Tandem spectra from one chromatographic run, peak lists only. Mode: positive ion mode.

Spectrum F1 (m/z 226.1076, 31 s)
83.0501	7
98.0717	4
101.0571	11
105.0345	3
106.0650	4
108.0434	39
109.0461	8
109.1041	3
125.0718	3
126.0532	26
127.0476	4
130.0487	3
135.0896	4
138.9196	4
143.9657	3
162.0901	3
163.0881	4
169.9999	4
170.1115	4
179.1198	7
190.0824	4
196.9995	4
200.9733	4
202.8645	3
207.0572	7
208.0986	9
209.0931	6
226.1090	100

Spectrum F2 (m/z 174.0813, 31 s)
100.0745	7
111.0632	7
120.0294	7
122.0169	6
128.0422	4
128.0717	10
130.0364	9
142.0681	5
143.0850	11
151.9396	9
156.9983	5
174.0821	100

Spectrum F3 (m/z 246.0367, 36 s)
84.0440	43
108.0889	16
116.0663	7
118.0856	58
119.0947	13
126.0376	18
126.0887	7
130.0470	15
137.9639	11
139.0835	11
142.0314	9
144.1363	13
151.0257	11
156.0981	17
162.0537	9
170.0299	11
175.0541	7
183.0633	9
183.1497	9
184.0957	12
185.0922	18
186.1478	7
188.0365	7
189.9692	7
217.1140	7
229.0591	7
238.9985	12
246.0381	100

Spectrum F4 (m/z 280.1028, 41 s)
84.0441	19
84.0829	4
85.0463	6
85.0619	3
104.0526	31
105.0534	8
112.0759	3
130.0516	11
133.0307	40
134.0361	3
135.0312	6
148.0588	3
150.0591	100
152.0522	6
154.9126	3
168.0628	15
181.0986	3
186.0739	3
190.0897	5
214.0764	3
215.0852	3
216.0318	4
216.0686	21
219.0656	4
231.0995	6
262.0714	21
265.1622	3
280.0993	12

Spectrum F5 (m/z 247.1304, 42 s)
84.0453	29
85.0453	8
87.0442	9
102.0000	7
118.0848	75
120.0792	7
130.0473	30
138.0918	14
142.0876	6
156.0456	6
158.0775	10
160.0760	7
161.0515	9
174.0445	8
183.1100	8
184.0435	5
184.0997	32
185.1034	7
192.1067	10
194.1368	7
200.0448	7
224.0233	5
229.1203	7
230.0423	10
230.0787	5
230.1011	13
231.1223	6
247.1264	100

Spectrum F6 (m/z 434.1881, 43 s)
127.1184	10
155.0795	10
169.1037	20
170.1650	9
176.0377	10
177.0644	9
179.0355	7
188.0966	10
197.1051	8
201.0691	18
214.1030	8
227.2138	12
259.1126	7
269.1078	9
286.0727	8
292.0680	11
306.1142	8
332.1640	8
352.1540	7
368.0786	8
372.0877	11
375.1763	12
392.1875	8
393.1794	9
419.1547	13
422.0399	8
425.9374	8
434.1886	100

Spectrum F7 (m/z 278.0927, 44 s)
84.0458	16
87.0444	5
104.0537	25
120.0809	5
122.0592	5
130.0495	19
133.0329	35
135.0283	6
142.9935	5
150.0581	100
151.0591	5
151.0872	5
159.1085	5
168.0718	26
170.0756	5
170.9706	6
173.0659	5
185.0327	7
187.0283	5
202.0731	6
204.0837	5
216.0621	11
217.0949	5
220.0437	5
261.0917	10
262.0771	16
263.0715	8
278.0937	17

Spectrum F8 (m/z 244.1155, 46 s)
86.0904	7
110.0224	9
112.0515	10
120.0786	7
121.0832	6
127.0477	10
139.0040	7
151.0096	9
153.0243	6
153.1069	13
165.0294	6
166.0856	26
167.0840	12
182.0857	11
186.0004	7
187.0035	10
188.9823	6
198.0261	8
208.8470	6
215.1349	6
225.0909	6
226.0822	8
226.2148	9
242.1850	6
244.1195	100

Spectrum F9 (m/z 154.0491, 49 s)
109.1005	6
134.9376	8
136.0140	7
136.9331	6
138.0146	6
140.0463	12
141.0698	6
154.0504	100

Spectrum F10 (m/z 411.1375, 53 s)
111.0388	7
135.9692	7
165.1310	7
169.1063	7
191.1122	8
201.9988	6
212.0859	6
220.1122	6
222.0388	7
222.0930	9
236.0925	6
240.1354	5
247.9306	6
250.9423	6
261.9713	7
292.0721	6
321.1068	24
322.1097	6
337.2017	6
338.0708	8
350.8473	7
355.0300	7
393.0238	6
393.1174	9
393.8506	9
409.0991	7
409.1586	16
411.1401	100

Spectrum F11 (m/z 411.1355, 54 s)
116.0721	7
124.0688	8
160.1169	8
177.0228	7
182.0824	9
185.0054	8
194.0813	7
203.0802	7
221.0885	8
242.1004	7
249.0936	8
257.0777	10
265.1300	11
270.0206	9
297.0910	7
301.9432	7
312.9782	8
313.2005	7
321.1068	33
332.0729	7
368.0514	7
376.1254	7
383.0156	8
389.1064	12
392.2069	12
393.1278	17
399.8267	8
411.1370	100

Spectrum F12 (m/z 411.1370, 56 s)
95.0112	9
193.0152	5
215.0663	6
217.1012	15
221.1235	6
228.0053	6
265.1135	5
276.0761	6
289.2150	6
290.8700	5
314.0920	10
319.1322	6
321.0965	7
329.0580	9
331.2246	10
337.1998	10
338.9068	7
356.3725	8
366.0639	6
367.8410	14
376.1103	7
385.0918	6
385.1535	7
392.0644	12
393.1970	6
394.1312	12
407.8855	6
411.1347	100

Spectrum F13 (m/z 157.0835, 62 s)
85.9297	5
96.9953	8
106.9906	29
109.9517	6
116.9629	15
125.0037	19
129.9974	9
139.9341	6
157.0813	100

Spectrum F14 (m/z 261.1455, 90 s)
86.0971	100
87.0998	32
99.0293	32
130.0538	25
132.1011	74
151.0742	22
159.0676	29
159.1176	18
166.9429	23
172.0761	37
177.0510	27
181.7766	36
187.0260	21
189.0653	19
197.7929	25
198.1097	29
199.1195	30
199.1585	16
215.0230	30
215.0465	25
220.0256	17
237.0612	28
244.1211	55
246.1361	19
255.9210	17

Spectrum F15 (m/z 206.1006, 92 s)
86.0956	4
95.0866	3
97.0638	3
114.9730	7
116.0605	3
118.0627	11
119.0693	3
132.0838	10
135.0217	5
144.0800	6
146.0314	3
146.0607	38
146.0967	3
149.0265	3
155.0612	3
159.0907	10
160.0943	2
163.9222	3
164.8494	3
170.0595	10
184.9653	3
188.0317	3
188.0697	100
189.0702	14
195.0054	4
204.0120	2

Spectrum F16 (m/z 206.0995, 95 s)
115.0512	3
117.0582	3
118.0646	15
130.0637	2
132.0823	9
143.0704	2
143.0887	2
144.0810	11
146.0599	45
147.0639	4
159.0918	4
170.0582	3
188.0708	100
189.0733	10

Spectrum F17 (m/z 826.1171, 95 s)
146.0635	7
175.1188	6
175.9894	7
188.0712	12
202.8786	6
205.0983	28
206.1027	6
250.9121	7
308.9816	6
312.8966	7
331.9442	6
354.9338	6
389.4352	6
402.9042	6
411.1965	6
448.1551	7
477.4846	6
539.9922	10
541.8938	6
561.7784	7
578.9756	7
604.0495	7
622.0351	100
623.0303	23
631.1210	8
685.0161	9
748.0385	6
776.4719	6

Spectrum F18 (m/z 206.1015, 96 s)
117.0577	3
118.0669	11
131.0656	3
132.0808	5
143.0739	2
144.0813	10
146.0602	34
159.0925	10
170.0606	5
188.0699	100
189.0726	9

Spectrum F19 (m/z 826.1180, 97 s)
130.0663	8
188.0684	21
189.0868	8
199.0820	6
204.0675	6
205.0981	48
206.1015	10
275.0308	9
330.9126	6
369.0992	8
372.0484	6
467.1512	6
475.5313	9
489.9857	11
540.0035	10
558.0284	7
621.9294	7
622.0251	100
623.0201	10
623.1686	6
626.3969	8
673.8519	6
683.9744	11
691.5620	6
692.3641	11
734.7932	7
739.9382	7
746.0663	6

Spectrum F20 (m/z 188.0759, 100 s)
103.0602	8
105.0706	6
115.0501	14
116.0289	14
116.0443	7
118.0640	26
118.9405	7
128.9519	5
131.9732	6
135.9475	6
141.9591	10
142.0639	10
142.9661	8
144.0756	9
146.0340	6
146.0599	100
147.0742	12
147.9473	10
155.0590	8
163.9406	27
169.0921	8
170.0574	6

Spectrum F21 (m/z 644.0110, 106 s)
175.0307	8
190.0449	6
229.9392	6
270.0006	8
281.1215	8
323.7422	11
336.1103	10
356.9906	6
361.0349	10
381.1575	6
382.4476	9
396.8466	9
398.0083	9
401.1194	6
408.9070	9
420.0897	8
421.0000	10
443.0964	8
491.4978	9
506.1204	7
550.1688	7
559.9431	11
621.9034	6
639.8780	9
641.0157	9
641.5083	14
642.2079	10
644.0106	100

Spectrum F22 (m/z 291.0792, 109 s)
109.0969	6
134.0642	6
136.9324	7
139.0522	5
152.0652	5
176.0728	7
177.0351	5
195.0514	8
197.0520	5
200.0569	5
202.0801	5
207.0533	6
220.1349	7
221.0706	7
227.2069	12
231.0894	11
232.0842	5
232.9803	5
246.1096	6
249.0517	6
251.9092	6
254.0105	7
271.2011	5
275.1195	10
289.0887	100
289.1436	7
289.1741	13
291.0822	42

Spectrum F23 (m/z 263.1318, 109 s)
113.0834	3
130.0486	3
132.0612	5
150.0387	4
154.9454	3
161.1073	3
172.0302	3
179.0010	3
180.1138	2
180.1368	4
199.1215	2
205.0997	3
211.0581	3
216.1161	3
226.0857	3
227.1191	4
243.0546	4
244.1537	3
244.9391	3
245.1035	3
261.1319	100
261.2918	3
263.1346	33

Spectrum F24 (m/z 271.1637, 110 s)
77.0591	5
86.0942	4
87.0373	4
89.0583	9
103.0173	5
103.0401	27
103.0736	8
105.0424	5
119.0865	8
121.0869	19
133.0858	45
138.1113	4
148.0847	7
151.0882	5
151.1069	5
186.0891	6
207.1005	5
207.1241	32
208.1208	6
235.0493	6
235.1196	14
243.0702	5
251.0100	5
253.1305	100
254.1105	4
254.1300	5
255.1322	5
266.9113	6

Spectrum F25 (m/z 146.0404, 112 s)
104.0316	9
113.9618	9
117.0372	11
118.0411	9
122.0197	6
122.0412	16
126.0500	14
127.0453	11
132.0448	8
133.0195	11
134.0299	10
146.0409	100

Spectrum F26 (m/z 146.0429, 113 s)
89.0656	11
92.9852	8
95.0885	10
100.0319	7
115.0130	13
119.0885	10
126.0454	54
128.1078	6
133.0334	20
138.0487	13
146.0408	100

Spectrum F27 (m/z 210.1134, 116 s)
96.0456	16
110.0631	8
111.0901	8
125.9859	7
134.0626	5
134.9737	5
158.9042	7
163.0277	5
163.0923	5
172.0072	9
176.0006	5
210.1124	100

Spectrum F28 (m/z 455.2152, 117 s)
116.0631	11
120.0469	9
127.0350	12
133.0765	8
167.0806	9
176.1113	10
195.0753	87
213.0853	8
223.0718	83
224.0652	13
242.0819	9
282.1334	10
291.0927	8
294.1467	10
322.1392	100
323.1167	8
342.1378	9
355.1280	11
357.1512	9
363.0991	8
366.4544	9
388.7539	8
393.2091	16
396.0374	8
437.2061	46
438.2051	25
439.2106	9
455.2107	22

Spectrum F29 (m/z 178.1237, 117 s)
91.0476	5
92.0587	10
117.0576	7
119.0467	7
120.1478	10
178.1223	100

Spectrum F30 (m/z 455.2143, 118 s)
116.0718	41
120.0415	9
121.0749	10
122.0593	9
146.9844	25
195.0754	100
196.0809	15
198.0907	9
205.1165	10
223.0719	98
224.0660	18
232.1439	13
278.1423	11
294.1475	50
295.1488	16
297.0543	11
313.0727	12
322.1406	53
323.1574	23
337.1381	10
357.1839	9
427.0877	9
435.1801	9
436.7820	16
437.2018	48
438.2101	17
453.1772	20
455.2092	19

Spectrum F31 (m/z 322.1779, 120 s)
112.1100	4
125.0207	4
126.0907	4
128.0613	5
136.0743	19
161.0572	7
164.0712	80
165.0752	4
166.0480	4
182.0807	100
183.0864	9
185.1275	4
194.0569	5
204.1105	4
209.1559	8
220.1355	4
223.0713	4
240.0997	6
241.0858	6
252.9589	5
263.1102	4
284.0630	4
294.0616	5
302.1328	5
303.1414	13
304.1207	4
306.0979	5
320.1213	5

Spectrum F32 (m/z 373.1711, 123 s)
83.0517	4
137.0791	4
166.0381	5
169.0517	3
189.0728	3
192.1395	4
193.0574	4
208.1018	7
212.9124	4
223.1240	8
248.0064	5
265.1261	4
272.1252	4
283.1385	10
293.0614	4
296.1497	4
300.1064	4
309.1754	4
321.9865	6
329.1820	4
329.9960	5
330.1423	5
352.0981	5
353.1845	4
357.1161	4
359.1392	3
371.1895	8
373.1716	100

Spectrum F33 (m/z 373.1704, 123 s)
107.0843	4
116.0717	6
128.9635	5
140.0871	5
150.0905	6
164.0799	5
174.0801	6
178.0928	8
187.1025	5
200.0912	8
213.0759	6
224.9837	8
237.1378	8
277.0659	5
283.0724	5
283.1410	31
284.1394	14
286.2938	7
288.1501	7
313.0544	6
313.1527	6
325.1497	6
339.1991	6
341.0160	5
343.7140	5
347.9962	5
371.1946	23
373.1706	100

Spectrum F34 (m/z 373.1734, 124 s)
132.0629	6
140.9824	7
143.0580	6
166.1308	6
177.1131	7
192.1095	6
198.1210	7
209.1288	7
219.2139	8
221.0126	7
223.1410	6
227.1332	7
227.1620	8
237.1347	7
283.1395	19
291.1227	6
297.1363	6
297.1806	7
302.8078	7
325.1449	15
340.9081	6
341.1686	6
345.0146	8
349.0027	7
350.1208	9
371.1285	13
371.2036	17
373.1708	100

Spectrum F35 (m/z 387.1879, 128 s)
112.1131	5
114.9696	5
124.0419	5
127.1139	6
149.1080	5
150.1053	5
174.1405	6
179.0864	5
186.0172	6
191.0304	5
193.0596	7
198.0562	7
207.1208	5
219.1737	5
236.1275	6
238.1672	5
297.1577	20
297.8073	5
298.1621	9
322.1906	7
331.0393	5
341.1862	5
344.1734	6
346.1927	5
349.1616	5
369.1638	8
379.6576	5
387.1867	100

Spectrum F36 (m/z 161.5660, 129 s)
95.0296	19
98.9697	7
100.9931	10
117.0351	18
126.0435	11
139.0519	100
144.0878	14
145.0181	28
146.0180	7
148.0613	31
153.9607	10

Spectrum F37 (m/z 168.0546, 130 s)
82.0202	6
89.0581	4
109.0037	5
113.0382	4
117.0370	5
119.0367	5
123.0880	3
124.0768	4
126.0472	5
135.0493	9
139.0520	32
140.0440	6
141.0488	5
146.0426	14
146.9360	3
147.0347	3
148.0553	4
155.0478	11
158.9990	4
159.0294	3
160.9868	4
163.0249	8
168.0543	100

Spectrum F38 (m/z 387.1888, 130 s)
83.0544	2
102.0635	3
111.0659	2
116.0724	3
142.0853	2
153.0569	2
179.0919	3
182.1267	2
184.1252	2
215.1013	2
225.1277	2
240.1153	3
243.1308	2
257.0643	3
267.0911	3
272.1180	4
297.1536	21
303.1510	3
331.2139	4
341.1188	2
354.1351	3
355.1283	3
357.0864	2
370.1537	3
370.2184	2
385.0991	4
385.1920	6
387.1866	100

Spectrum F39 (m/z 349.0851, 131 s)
98.0606	6
121.0309	5
133.0270	6
157.0180	6
159.0302	6
177.0459	9
181.0603	7
182.0833	6
186.0926	6
203.0516	5
205.1124	6
217.0810	5
220.0554	5
221.0693	16
222.9947	7
227.2047	5
247.0836	5
249.0395	7
255.7135	5
257.1369	5
258.0086	6
264.0568	6
284.0946	6
288.8359	6
291.0750	7
332.1277	7
347.1931	9
349.0887	100

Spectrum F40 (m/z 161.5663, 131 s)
82.0155	14
113.0401	13
117.0396	16
119.0014	19
126.0436	25
127.9722	9
135.0479	13
137.9905	14
139.0528	100
139.9772	13
143.0025	12
145.0197	9
148.0575	34
157.0159	9

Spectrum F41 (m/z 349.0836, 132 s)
130.9810	4
133.0160	7
134.0640	4
136.0753	8
138.0377	4
142.9931	5
159.0305	6
165.0536	4
177.0399	7
186.0966	6
189.0425	6
194.7940	5
195.0574	6
203.0580	12
207.0455	5
221.0703	13
222.0773	5
247.0658	6
249.0410	9
291.0731	7
293.0738	5
294.0764	5
306.0898	9
310.0577	5
319.1505	4
327.1442	4
347.1526	5
349.0849	100

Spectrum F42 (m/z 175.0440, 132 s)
89.0092	3
98.0117	3
103.0350	2
113.0333	5
115.0048	3
126.0465	11
133.0347	5
134.0606	2
142.0371	7
145.0181	2
146.0429	25
150.9860	2
155.0287	3
155.0493	27
156.1007	2
158.0044	2
163.0313	2
175.0452	100

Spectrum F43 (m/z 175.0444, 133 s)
85.0671	3
91.0224	6
94.0087	4
100.0304	5
101.0618	4
110.0321	4
132.9596	4
133.0148	7
133.0338	12
142.0402	4
145.9379	2
146.0410	33
151.0311	5
155.0456	13
155.9565	2
159.0295	3
159.9746	3
163.0232	3
175.0444	100

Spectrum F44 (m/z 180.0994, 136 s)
108.0459	4
111.9660	6
123.0782	6
133.0624	4
137.9217	9
157.9668	6
158.9716	5
180.1010	100

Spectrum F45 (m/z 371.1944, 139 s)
83.0508	8
119.0732	6
147.0833	13
172.0921	7
182.0779	6
195.1166	7
196.0962	7
206.1235	7
207.1281	9
211.1340	8
231.1355	7
243.1339	7
247.1239	7
248.1147	8
253.1686	11
255.1729	7
260.1151	8
263.1511	7
307.0890	9
310.0174	7
336.1796	9
337.8607	6
337.9979	7
348.7399	8
354.1804	16
356.1434	7
358.9824	7
371.1946	100

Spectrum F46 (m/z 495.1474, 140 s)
132.0684	11
135.0514	7
135.1096	10
137.0520	7
181.1071	9
190.0466	12
226.0177	10
230.0619	7
231.0936	8
237.1204	7
239.0915	7
245.1044	8
291.1117	7
295.9586	9
322.0465	8
330.2152	8
339.1305	7
373.1275	16
375.2037	7
383.2446	7
415.2040	10
426.6708	7
435.1605	7
437.1929	8
448.1563	9
477.1336	7
480.1816	9
495.1421	100

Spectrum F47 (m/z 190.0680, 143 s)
113.0425	4
117.0406	3
125.0248	2
125.9863	3
126.0247	3
126.0376	3
131.0631	3
132.9840	3
138.0513	3
139.0512	8
144.0455	4
145.0164	2
146.0396	8
148.0591	4
149.0440	2
151.0308	2
152.0574	6
160.9899	2
161.0675	15
162.0669	2
163.0235	2
168.0540	10
168.9435	2
171.0887	2
172.0824	3
179.9583	3
182.0399	2
190.0677	100

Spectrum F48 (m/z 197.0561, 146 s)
95.0883	6
97.0659	5
110.0713	5
114.0566	10
126.0453	13
140.0137	8
146.0408	6
150.0899	8
164.9850	6
172.9956	7
173.9972	6
176.0132	6
177.0526	11
177.9956	6
180.1011	8
188.1031	7
197.0578	100

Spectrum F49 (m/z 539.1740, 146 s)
103.0354	7
132.0607	7
254.0376	6
267.0799	7
283.0696	8
283.1228	7
297.1720	7
299.0978	6
317.0578	6
342.1848	10
365.1631	6
367.0619	6
372.0929	6
396.1317	6
409.0845	12
416.3944	6
429.0528	8
437.2401	6
439.2406	10
485.2021	7
485.2299	7
490.9855	6
503.2004	8
513.0416	8
524.1941	7
537.2311	13
537.2643	10
539.1798	100

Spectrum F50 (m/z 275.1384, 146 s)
81.0357	8
84.0481	10
116.0613	7
132.0839	9
134.0846	7
151.0622	6
156.0511	8
158.1155	6
163.1195	8
164.1148	7
169.0212	8
174.0676	9
182.0858	6
182.1213	6
184.0695	6
185.0952	6
195.0679	7
202.0954	9
228.1267	6
228.1634	6
239.1057	9
240.0689	7
241.1425	6
246.8960	6
251.1647	13
257.9095	9
266.8504	8
275.1396	100

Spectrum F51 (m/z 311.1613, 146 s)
101.0549	6
109.0777	8
112.0446	6
119.0866	10
121.0658	7
139.1122	6
147.0657	6
171.1400	7
180.1002	8
181.0559	6
192.1062	6
193.0457	6
195.0918	6
208.0921	10
210.0873	7
211.1039	19
212.1228	7
221.1731	6
223.1010	6
246.1416	5
259.1223	6
273.1270	6
278.1136	7
291.1026	6
293.1508	8
295.1328	6
309.1810	35
311.1602	100

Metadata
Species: Homo sapiens
MS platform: maXis impact HD
Material: stool (fecal swab)
Method: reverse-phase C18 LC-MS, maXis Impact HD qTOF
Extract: 90% ethanol-water
Dataset: American Gut Phase 1 - Metabolomics
Repository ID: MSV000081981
